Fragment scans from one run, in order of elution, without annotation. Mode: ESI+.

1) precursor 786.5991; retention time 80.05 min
mz	height
183.9970	999
645.7224	52
726.6975	35
727.7693	21
728.6620	20
743.6339	41
768.7434	88
769.8381	28

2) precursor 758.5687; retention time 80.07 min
mz	height
183.9611	999
504.3718	21
698.7369	31
699.6248	31
700.6653	35
740.7501	78
741.5842	35

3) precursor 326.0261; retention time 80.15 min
mz	height
83.1152	39
99.0139	53
141.0220	41
175.1631	45
180.0829	48
181.0664	57
199.0219	46
200.1130	69
203.0007	45
207.1594	42
239.2175	111
265.1263	102
266.0440	999
267.0644	326
268.2251	206
268.9789	63
280.2831	56
284.2036	192
290.2564	106
291.2574	50
308.2583	751
309.2932	188

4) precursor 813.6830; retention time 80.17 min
mz	height
184.0197	999
557.7155	24
585.4988	20
673.7004	88
753.7909	67
754.5965	101
755.7354	140
756.7466	22
769.6456	25
770.7578	27
771.6916	115
795.1150	35
795.9215	310
796.7187	25
797.4921	21
804.5959	44

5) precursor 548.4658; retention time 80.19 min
mz	height
305.3310	112
306.1650	77
338.1866	99
339.3335	95
362.3345	106
401.0284	92
418.4533	150
444.9878	99
463.2009	174
471.3137	132
473.4897	76
475.4264	708
484.1048	112
485.2141	95
488.3855	279
489.3721	500
490.4173	254
507.2270	122
512.5037	103
530.5057	999
531.5219	719
540.3210	270

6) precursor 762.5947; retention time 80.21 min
mz	height
183.9567	999
185.0911	153
186.0150	70
378.3207	41
465.5317	29
480.4233	27
503.4412	39
505.4952	28
507.4348	40
582.2228	27
621.6704	55
622.7130	48
638.7520	32
678.3085	45
691.7709	34
702.5463	85
719.5362	42
726.6433	68
727.6566	30
744.8542	212
745.6818	135
746.6938	35

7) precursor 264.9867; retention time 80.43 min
mz	height
181.0241	23
207.0034	57
221.9926	91
222.9767	999
223.9780	698
224.9787	281
247.9720	29
264.9865	701

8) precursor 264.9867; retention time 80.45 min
mz	height
97.1182	35
133.1682	141
135.0728	92
140.0975	33
149.1428	62
153.0638	38
161.1261	59
177.1393	68
181.0386	135
181.9940	28
191.1330	85
207.0485	115
208.0672	104
209.1821	58
212.1378	69
219.2607	116
221.1337	28
224.1880	65
233.2163	38
237.1804	63
245.1541	34
247.2021	999

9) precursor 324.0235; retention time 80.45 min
mz	height
222.9767	183
264.0031	429
264.9869	999

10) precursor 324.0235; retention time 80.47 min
mz	height
124.0789	51
139.1590	82
142.1780	70
166.2171	105
180.1078	87
208.0076	162
208.9935	96
222.1791	46
223.1210	59
227.1706	60
258.0956	80
264.1830	401
265.1670	999
266.1788	130
267.1354	96
268.2947	115
278.2826	93
279.1603	176
281.0292	56
289.3111	194
292.1322	49
306.3030	727

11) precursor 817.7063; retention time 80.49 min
mz	height
183.9649	999
185.0724	305
186.0211	93
541.4338	39
617.8350	37
657.8209	40
663.9158	35
671.8048	42
673.8008	36
676.5958	33
721.3137	34
757.7399	108
758.6661	460
759.6234	47
771.6841	61
774.5816	118
781.6107	122
785.8686	58
797.8317	35
799.1494	49
799.8466	465
800.9048	193

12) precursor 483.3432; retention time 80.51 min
mz	height
227.1444	316
301.2661	227
329.3067	169
337.2200	92
339.3635	87
343.3055	123
353.2982	85
395.3340	146
396.2090	103
421.3961	121
422.6505	139
423.4069	399
425.3044	458
437.3867	155
444.7331	87
447.3761	225
464.3992	90
465.5105	999
466.4327	739
467.3279	87
474.4065	216
475.0932	123

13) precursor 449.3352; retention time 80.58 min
mz	height
99.0278	129
137.9272	75
141.0110	409
142.1311	280
175.1330	79
289.1742	142
290.2948	288
291.2626	416
307.2718	60
309.2687	184
311.2631	68
321.3067	72
375.1341	77
389.2602	252
390.2175	112
391.3198	389
406.1864	56
407.3573	106
413.3129	87
421.4347	126
431.4414	999
432.2824	141

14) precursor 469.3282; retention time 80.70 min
mz	height
171.0107	54
213.1931	65
239.2634	49
281.1577	55
319.3816	61
329.2149	999
330.2746	232
347.2483	48
351.3353	67
352.3409	43
395.3446	43
408.6526	51
409.4142	363
410.3022	146
411.3123	167
426.0943	78
427.3661	73
433.5048	42
439.5022	181
451.5039	367
452.4517	877
460.5325	86

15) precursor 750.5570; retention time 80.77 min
mz	height
184.0760	34
359.2282	31
361.2943	215
364.3374	297
365.3748	30
387.3904	132
390.3297	999
392.4283	187
484.5125	31
507.7092	27
562.7458	39
568.2565	34
609.7903	83
626.7563	455
627.8763	54
689.0176	55
690.6643	88
692.8150	45
699.9820	31
707.7410	144
732.7778	343
733.6036	114

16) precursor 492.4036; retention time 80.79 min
mz	height
293.3480	160
307.8562	157
334.2735	217
358.2969	217
361.2698	163
374.3619	254
386.4612	227
405.4063	231
431.7924	353
434.3066	888
435.2430	157
436.4098	270
441.4428	159
445.5385	195
447.5196	544
448.7426	180
451.1812	325
452.2034	166
456.2656	269
475.4133	999
476.3034	196
484.0474	503

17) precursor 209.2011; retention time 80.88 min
mz	height
71.0882	25
83.1162	26
95.0325	35
99.9881	53
109.1007	24
110.0843	23
123.0975	175
135.0899	20
136.1645	63
139.0294	23
149.1082	285
151.1582	84
153.1797	38
163.1505	146
164.0999	105
166.1383	84
167.0750	353
167.9540	171
173.1170	105
181.0970	79
191.2021	999
192.1996	74

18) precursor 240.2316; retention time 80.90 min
mz	height
97.1094	51
101.9744	47
138.1288	38
149.9021	69
154.0613	100
167.0200	86
167.9925	47
178.1866	159
180.1786	455
181.0664	757
182.1147	954
183.1381	44
190.1801	46
196.9336	62
198.1385	250
199.0542	95
204.1695	69
205.2126	56
212.1568	158
222.1676	999
223.2231	374
224.2057	176

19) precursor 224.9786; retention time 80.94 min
mz	height
81.0660	41
83.0102	36
111.0454	73
120.9559	30
123.0360	57
137.9365	36
155.0878	80
163.1441	35
168.1904	54
179.0274	999
180.1742	40
182.1255	95
183.0226	106
184.0334	396
187.0592	28
188.9722	50
192.1733	32
197.0266	73
199.9860	22
207.1941	702
208.1805	187
209.0650	51

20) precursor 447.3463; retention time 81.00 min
mz	height
85.0757	271
99.0397	178
141.0457	784
148.9451	62
289.0623	999
307.1955	363
429.4749	43
431.2611	23

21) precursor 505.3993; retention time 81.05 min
mz	height
179.0768	79
364.1366	140
373.4298	181
388.1457	86
399.1659	99
417.3135	190
423.2227	119
428.4543	85
429.4056	96
435.4211	94
445.4470	267
447.3129	217
451.3599	71
459.0392	105
469.4550	149
470.6683	98
477.4475	96
487.4985	999
488.4953	596
489.4241	113
496.0695	164
497.2146	536

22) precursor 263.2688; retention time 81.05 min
mz	height
132.1383	999
138.0007	35
162.9959	21
179.0269	61
205.0062	154
220.9752	92
222.9767	313
245.0982	24

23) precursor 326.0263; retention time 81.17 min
mz	height
222.9937	33
223.9779	55
224.9787	331
266.0054	408
266.9893	999

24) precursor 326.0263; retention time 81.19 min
mz	height
180.7955	92
193.9729	62
199.0002	42
207.1243	46
238.2045	45
244.1960	56
246.2042	72
263.0804	85
265.1064	109
266.0073	993
267.0967	441
268.1614	238
270.1363	105
282.1362	120
283.2610	58
284.2507	262
285.1842	49
291.2581	153
307.2744	470
308.2928	999
309.2556	282
310.9377	43

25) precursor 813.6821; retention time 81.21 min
mz	height
184.0189	999
184.9492	26
543.5970	20
559.7350	30
587.5370	24
673.7302	144
690.8563	21
701.1052	20
725.6644	20
728.4711	21
753.8678	80
754.7978	75
755.7316	100
771.7195	170
785.9351	20
794.9388	35
795.8242	306
796.8765	49

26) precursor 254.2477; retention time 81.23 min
mz	height
107.1323	46
123.1042	54
151.0651	56
154.1976	42
156.1724	40
159.1802	42
166.1766	73
169.1873	46
171.1071	57
179.0903	65
181.0066	59
194.2101	259
195.1244	321
196.2409	309
208.2107	137
209.1709	114
212.0838	263
213.1503	159
214.1481	112
219.1817	104
226.2404	103
236.2651	999

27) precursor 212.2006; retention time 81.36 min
mz	height
59.9779	45
86.0799	430
109.0713	110
111.1396	31
112.0914	24
124.0465	81
128.0547	36
131.0756	88
138.9693	190
142.1142	152
149.9955	69
152.1478	712
153.0328	130
154.1909	116
155.2051	140
166.0733	212
168.1449	63
177.0732	48
182.1713	31
194.1466	999
195.1955	208

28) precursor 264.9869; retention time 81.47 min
mz	height
181.0244	22
207.0029	39
221.9924	87
222.9767	999
223.9781	699
224.9788	280
247.9717	31
264.9867	733

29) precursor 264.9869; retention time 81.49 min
mz	height
81.0957	34
83.1096	26
127.9895	24
132.1393	218
133.1598	159
134.1223	36
137.1318	71
146.9579	26
149.0401	57
179.2086	55
182.0214	77
192.2330	21
193.1677	41
204.9804	161
207.0480	83
210.2674	25
223.0776	73
237.2445	22
247.2320	999
248.2555	77

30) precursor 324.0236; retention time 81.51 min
mz	height
125.0073	131
138.0608	82
168.0197	77
169.1760	155
170.1522	77
179.0709	117
179.9814	88
210.1210	128
224.1930	74
262.2215	82
263.0844	151
264.0840	797
265.0209	820
266.1549	309
268.2054	80
280.1612	116
281.0685	78
292.3641	127
305.3568	346
306.2061	999
307.3127	386
315.2322	118

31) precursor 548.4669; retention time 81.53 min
mz	height
263.2429	113
264.3101	115
305.2931	204
306.1439	172
417.1647	134
419.4452	175
463.2091	145
475.4300	689
488.1296	210
489.2665	390
490.3853	338
501.3228	102
503.3962	97
504.4024	144
507.3764	104
513.6760	145
525.6784	146
529.6899	142
530.7455	999
531.5269	739
532.4608	116
540.1114	310

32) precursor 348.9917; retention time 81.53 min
mz	height
124.0995	535
159.1150	437
179.0277	967
179.9348	520
179.9747	502
195.1054	488
205.7923	493
207.0664	537
288.9822	999
313.2206	491

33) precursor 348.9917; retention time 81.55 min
mz	height
123.1586	73
145.0899	87
166.9540	55
179.1502	120
195.2126	139
203.0358	106
219.1732	75
235.1007	134
251.1227	88
264.3216	70
289.2755	105
290.1308	52
291.1468	351
296.3454	102
303.2120	122
304.0422	70
312.1051	63
313.3789	83
321.3912	96
325.7130	112
331.2961	999
332.3233	76

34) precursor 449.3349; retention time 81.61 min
mz	height
85.1158	161
100.1207	97
141.1422	498
142.1291	262
227.1557	75
263.2768	87
288.2261	68
289.2890	216
290.2300	341
291.3054	360
308.2906	192
309.3563	174
319.3551	72
337.3515	91
361.3354	94
365.2932	68
389.3951	210
391.2836	370
392.2888	111
431.4653	999
432.4346	129
433.2952	81

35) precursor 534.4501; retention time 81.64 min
mz	height
126.9031	132
227.2078	133
386.1970	145
388.2830	343
407.3669	148
432.3180	165
439.3109	130
447.3774	177
449.0771	123
458.4514	162
462.5612	126
474.3309	728
475.3301	359
476.3384	813
477.1464	171
478.6725	127
488.5641	140
489.3970	189
490.4072	371
493.2227	235
498.5872	369
517.5298	999

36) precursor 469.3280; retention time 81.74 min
mz	height
171.0284	53
239.2383	55
285.0993	37
287.1284	54
293.1237	32
315.3314	39
324.7278	54
329.2985	999
330.3017	92
338.1600	63
339.2461	37
381.3092	69
395.3661	65
408.1507	42
409.3551	371
410.2973	92
411.2098	56
427.2306	106
433.2231	138
451.4837	592
452.5543	665
460.7754	123

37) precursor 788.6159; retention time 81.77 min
mz	height
183.9686	999
184.9460	45
647.6991	26
729.5573	241
730.6197	50
743.1514	24
745.6450	58
770.8685	81
771.5778	37

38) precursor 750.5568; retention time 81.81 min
mz	height
184.1096	33
185.1790	37
269.2415	34
361.3851	287
364.3893	170
387.4335	56
390.3342	999
392.4352	111
493.4675	30
510.4167	31
609.7646	117
626.6996	316
627.5817	61
663.7784	34
670.3611	32
690.6417	61
692.7760	88
706.2225	31
707.7394	145
708.5945	37
715.0813	31
732.6719	290

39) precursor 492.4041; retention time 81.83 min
mz	height
137.1284	97
174.1545	98
334.1111	132
379.1931	98
386.3711	119
407.8513	142
410.3273	148
414.4492	104
431.2002	188
432.3081	389
433.5205	157
434.3470	687
435.2467	161
446.4965	118
447.5051	372
449.4021	189
450.5517	148
456.9657	454
457.7509	105
462.4048	169
473.9562	120
475.5054	999

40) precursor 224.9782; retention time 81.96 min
mz	height
138.0004	40
138.9845	6
151.1229	6
162.0005	16
164.9227	17
166.9573	101
166.9789	10
179.0269	28
183.1124	17
184.9694	6
196.9663	20
207.1493	6
207.9760	8
224.9789	999

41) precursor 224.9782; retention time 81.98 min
mz	height
83.0291	42
95.1280	50
102.0893	62
113.0770	63
137.0004	134
147.1758	64
151.0429	80
153.1851	94
161.0528	88
165.0863	70
168.1722	142
178.1750	64
179.0368	788
182.0950	158
183.1346	159
184.0252	420
189.1394	87
195.1981	41
197.2037	55
201.8985	32
207.1583	999
207.8629	215

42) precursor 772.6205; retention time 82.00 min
mz	height
184.0067	999
369.3589	37
412.3849	46
504.4177	100
508.4703	31
523.5084	39
629.6217	72
631.8091	187
632.6826	38
684.9481	38
687.3720	36
688.3247	31
712.5197	74
713.7214	37
714.8521	40
729.6253	350
730.5994	99
731.2958	36
732.0964	41
754.8125	143
755.7906	130
763.3166	46

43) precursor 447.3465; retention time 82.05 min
mz	height
85.0277	228
99.0470	213
141.0649	823
149.0534	66
167.0152	23
289.1051	999
307.1998	384
429.4595	43
431.3165	27

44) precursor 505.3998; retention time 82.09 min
mz	height
283.1280	84
343.2000	124
377.3693	69
403.3748	81
405.3882	65
420.1045	79
431.5003	51
445.3727	222
446.2303	84
447.3708	168
449.3355	73
459.5615	75
460.7823	73
463.4774	85
464.4903	50
469.4746	105
477.4553	67
486.5309	69
487.4462	999
488.4713	280
489.2538	62
496.8136	350

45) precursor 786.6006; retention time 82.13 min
mz	height
184.0216	999
185.0997	24
502.5207	22
504.5418	25
543.5883	23
645.6530	48
701.5225	21
726.7538	52
727.6938	50
728.6131	53
743.8057	30
751.8868	20
767.8564	43
768.7762	126
769.7466	67

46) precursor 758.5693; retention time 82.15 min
mz	height
183.9859	999
281.0576	75
328.8498	22
392.2886	24
502.3415	27
503.2579	38
674.2280	29
698.6906	50
699.6450	114
739.8983	32
740.7310	64
741.6677	38

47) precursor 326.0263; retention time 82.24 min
mz	height
151.0883	47
169.1821	49
177.2278	59
181.0376	149
194.1740	47
200.1838	35
223.1324	61
226.1916	37
237.2787	38
241.9440	36
265.9918	999
267.0106	309
268.0582	150
283.3511	63
284.2198	71
290.2816	69
291.2152	96
297.6980	43
307.2830	110
308.2932	474
309.3059	165
318.3961	47

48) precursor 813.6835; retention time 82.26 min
mz	height
183.9846	999
487.3973	23
529.6570	44
557.6505	37
559.7202	25
673.6916	169
691.4598	52
728.4507	38
752.1747	20
753.4261	25
754.6724	165
755.6962	161
756.6582	26
770.7334	38
771.6501	97
777.8417	25
795.7584	274
796.6678	35

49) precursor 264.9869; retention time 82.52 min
mz	height
207.0028	41
221.9927	96
222.9769	999
223.9782	712
224.9790	287
247.9711	23
264.9868	715

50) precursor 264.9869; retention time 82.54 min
mz	height
71.0874	29
123.0289	60
132.0913	163
133.1389	176
134.1091	60
141.1172	37
174.2237	37
177.1824	51
179.1863	29
181.0873	58
182.2022	47
189.1207	57
191.2347	40
201.1989	47
203.1779	39
205.1254	55
207.0587	93
219.2283	67
221.2349	57
223.1432	46
247.2851	999
248.2072	58

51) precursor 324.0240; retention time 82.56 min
mz	height
154.1163	66
179.0635	228
180.1153	91
181.0295	135
210.2448	182
212.0681	113
221.0995	83
235.2844	87
239.1854	101
253.1458	98
262.3151	181
264.0966	814
265.1331	406
266.0427	289
268.2862	111
278.2897	205
281.2759	138
283.1557	123
288.2675	135
305.3080	498
306.3476	999
307.1712	166

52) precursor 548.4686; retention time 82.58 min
mz	height
233.2193	100
305.1868	140
306.3503	89
411.3683	68
417.3714	73
418.4322	172
435.4227	92
462.1674	98
463.4213	121
464.5013	93
475.5078	730
476.5654	82
484.4153	90
488.4901	407
489.4352	352
490.5164	177
492.5324	138
506.5726	154
513.6833	87
530.5679	763
531.5220	999
540.1409	394

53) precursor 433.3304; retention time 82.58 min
mz	height
98.9839	999
100.8694	55
109.1021	58
133.0841	76
149.0232	608
179.0283	110
208.9541	86
210.9508	188
219.8415	57
233.8880	60
234.7693	63
268.2885	69
282.0651	78
346.0099	59
380.7460	76

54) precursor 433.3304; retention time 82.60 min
mz	height
85.0911	502
99.1230	265
127.1279	524
141.1343	999
148.9741	340
275.0293	735
289.1029	954
293.2590	233
307.2899	267
319.1244	118
320.8911	419
323.0646	443
373.1185	109
374.2362	100
375.2689	451
389.2527	181
390.4786	157
392.4080	133
397.3343	175
398.3553	194
415.3697	870
416.4017	255

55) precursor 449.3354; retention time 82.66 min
mz	height
85.1213	178
141.0195	508
142.1349	302
178.9221	105
289.3428	189
290.2256	324
291.1525	606
307.3351	80
308.3304	102
309.2431	264
386.3991	77
389.2217	115
390.2866	131
391.2950	265
403.2683	73
413.2340	94
414.4110	88
419.3617	66
427.9986	75
431.4360	999
432.3342	304
433.4088	100

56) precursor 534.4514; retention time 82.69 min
mz	height
313.3079	55
377.2928	71
380.2814	52
407.3249	56
417.4448	86
432.4516	65
449.4189	132
450.1568	72
467.2029	47
471.7968	162
473.5426	100
475.4519	129
476.4227	199
477.3783	53
479.3547	61
491.8650	73
492.8473	76
499.5736	158
516.6850	999
517.6245	75
518.3590	48
525.6015	57

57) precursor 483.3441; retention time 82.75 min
mz	height
211.1678	73
213.1346	73
227.2111	67
237.1348	53
255.1723	77
267.1808	78
329.3512	68
335.2795	68
343.2897	78
367.3459	84
390.8689	70
395.0916	68
397.3135	60
409.3914	66
423.3842	484
424.2285	141
425.3128	423
426.1454	80
441.0502	57
465.4785	999
466.4117	681
474.9058	329

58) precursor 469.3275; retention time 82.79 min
mz	height
170.9723	95
207.1655	73
281.1093	47
287.0425	45
329.2161	999
330.1179	134
337.3642	53
381.2020	62
393.3034	61
408.6595	138
409.2743	340
410.2990	126
411.2798	108
427.3829	97
430.3730	55
433.4967	110
434.3354	46
439.4786	174
442.4487	49
451.3932	773
452.4663	461
461.0099	56

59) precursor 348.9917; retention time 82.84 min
mz	height
110.0973	866
123.1166	999
143.8996	728
180.1692	675
235.0421	691
288.9867	830
331.3077	892

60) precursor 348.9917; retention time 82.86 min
mz	height
179.1079	141
195.1303	194
209.0845	78
223.1261	95
242.0307	90
247.2008	172
248.1434	91
255.2708	78
261.2796	154
270.2098	128
289.2814	154
291.2088	235
293.1144	233
303.0990	153
307.1729	84
307.8005	119
313.3519	85
321.2185	177
325.7992	82
330.3832	80
331.3338	999
332.2621	90

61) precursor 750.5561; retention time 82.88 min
mz	height
314.2927	45
361.3839	472
364.2198	225
387.3511	70
390.3022	999
392.3769	50
474.2511	52
567.2670	47
609.6914	156
617.5828	54
626.7166	629
627.7700	46
644.8514	55
665.5592	57
674.5032	51
690.6105	74
691.8254	80
693.1058	93
707.5430	75
714.5308	92
732.6685	266
733.6041	204

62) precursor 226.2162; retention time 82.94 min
mz	height
58.0672	61
72.0645	59
82.0977	21
100.1375	78
107.0722	27
114.1048	20
116.0855	27
135.1718	32
136.9929	45
141.0854	72
150.0691	66
153.1287	22
155.0963	22
156.1434	34
166.1103	674
170.1712	33
180.0695	94
181.1160	129
184.1401	147
195.0324	36
208.1078	999
209.1671	235

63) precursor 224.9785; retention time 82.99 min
mz	height
138.0005	31
162.0008	14
164.9221	11
166.9574	103
166.9791	6
179.0270	44
183.1130	14
184.9681	7
196.9660	11
197.0379	7
224.9790	999

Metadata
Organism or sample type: Papio anubis
MS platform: LTQ Orbitrap Velos (Thermo Scientific)
Material: fetal cardiac tissue
Project: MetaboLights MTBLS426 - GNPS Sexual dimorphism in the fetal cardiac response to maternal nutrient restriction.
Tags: Papio anubis
